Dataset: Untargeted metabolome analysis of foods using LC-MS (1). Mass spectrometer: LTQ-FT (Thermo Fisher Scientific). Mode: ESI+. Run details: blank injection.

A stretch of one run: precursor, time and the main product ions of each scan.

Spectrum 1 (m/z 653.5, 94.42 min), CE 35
(319.5, 22.1) | (323.3, 12.9) | (383.4, 4.3) | (401.4, 20.1) | (404.7, 4.0) | (443.3, 3.3) | (507.6, 11.7) | (596.9, 15.1) | (599.1, 7.7) | (612.4, 8.2) | (624.6, 10.4) | (635.5, 100.0) | (636.2, 3.0)

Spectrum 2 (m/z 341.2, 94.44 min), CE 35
(143.0, 7.0) | (159.0, 8.0) | (169.1, 9.0) | (191.0, 5.4) | (197.2, 7.1) | (207.3, 4.9) | (228.0, 3.8) | (245.4, 5.5) | (247.3, 4.7) | (253.0, 6.5) | (259.3, 3.7) | (299.3, 4.8) | (313.5, 8.0) | (323.3, 100.0)

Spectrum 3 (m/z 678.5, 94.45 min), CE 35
(392.0, 2.5) | (425.7, 5.1) | (482.7, 15.0) | (532.8, 3.3) | (614.0, 8.1) | (622.7, 5.9) | (632.0, 12.8) | (651.7, 3.3) | (661.1, 100.0)

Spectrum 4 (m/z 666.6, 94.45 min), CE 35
(233.1, 67.9) | (250.5, 15.6) | (294.4, 100.0) | (311.0, 94.5) | (312.7, 19.3) | (355.0, 45.3) | (420.4, 15.6) | (527.3, 39.5) | (563.7, 52.8) | (576.4, 59.6) | (630.9, 21.4) | (648.6, 27.6)

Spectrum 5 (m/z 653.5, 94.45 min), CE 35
(387.4, 11.0) | (405.2, 19.4) | (425.3, 7.3) | (467.5, 16.5) | (584.7, 6.1) | (590.5, 18.5) | (597.9, 8.6) | (599.7, 12.9) | (635.6, 100.0)

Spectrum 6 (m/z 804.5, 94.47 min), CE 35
(263.2, 28.4) | (305.2, 6.6) | (325.2, 8.6) | (416.9, 9.3) | (463.2, 6.8) | (489.5, 13.1) | (507.4, 6.9) | (683.5, 15.5) | (787.1, 100.0) | (787.7, 38.0)

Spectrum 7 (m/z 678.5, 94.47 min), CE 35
(217.2, 54.5) | (466.7, 30.1) | (477.4, 26.1) | (573.6, 11.4) | (618.1, 47.2) | (623.3, 20.5) | (643.3, 19.6) | (659.3, 15.2) | (661.5, 100.0)

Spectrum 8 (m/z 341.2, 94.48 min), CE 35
(125.0, 8.1) | (155.3, 5.0) | (221.7, 7.5) | (231.3, 4.1) | (249.2, 12.0) | (276.3, 3.4) | (283.3, 3.4) | (294.1, 2.1) | (306.8, 4.6) | (307.5, 4.7) | (316.3, 4.7) | (325.4, 100.0)

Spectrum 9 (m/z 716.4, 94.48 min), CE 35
(287.0, 4.1) | (339.6, 12.5) | (417.2, 3.9) | (505.4, 13.8) | (595.3, 7.6) | (660.1, 8.0) | (697.8, 6.7) | (699.2, 100.0)

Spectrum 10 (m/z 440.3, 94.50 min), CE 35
(158.9, 16.0) | (185.1, 22.4) | (187.2, 70.8) | (193.2, 67.0) | (207.2, 41.8) | (213.3, 45.3) | (259.2, 20.5) | (289.2, 20.5) | (303.0, 32.6) | (317.0, 17.5) | (349.5, 19.0) | (365.7, 29.1) | (369.3, 31.2) | (422.0, 100.0)

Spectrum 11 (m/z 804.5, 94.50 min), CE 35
(235.2, 6.5) | (373.3, 14.2) | (401.4, 35.1) | (521.8, 5.3) | (567.1, 12.0) | (593.2, 15.5) | (635.3, 11.7) | (642.4, 5.2) | (743.4, 11.0) | (758.3, 12.0) | (761.7, 12.5) | (769.4, 8.6) | (786.0, 6.2) | (787.6, 100.0)

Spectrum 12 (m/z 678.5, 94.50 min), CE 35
(291.0, 1.9) | (309.1, 16.0) | (335.1, 14.0) | (418.1, 5.1) | (426.4, 1.9) | (535.8, 2.6) | (547.4, 9.2) | (617.4, 2.3) | (632.6, 3.8) | (642.9, 8.3) | (661.5, 100.0) | (663.5, 7.4) | (678.7, 13.2)
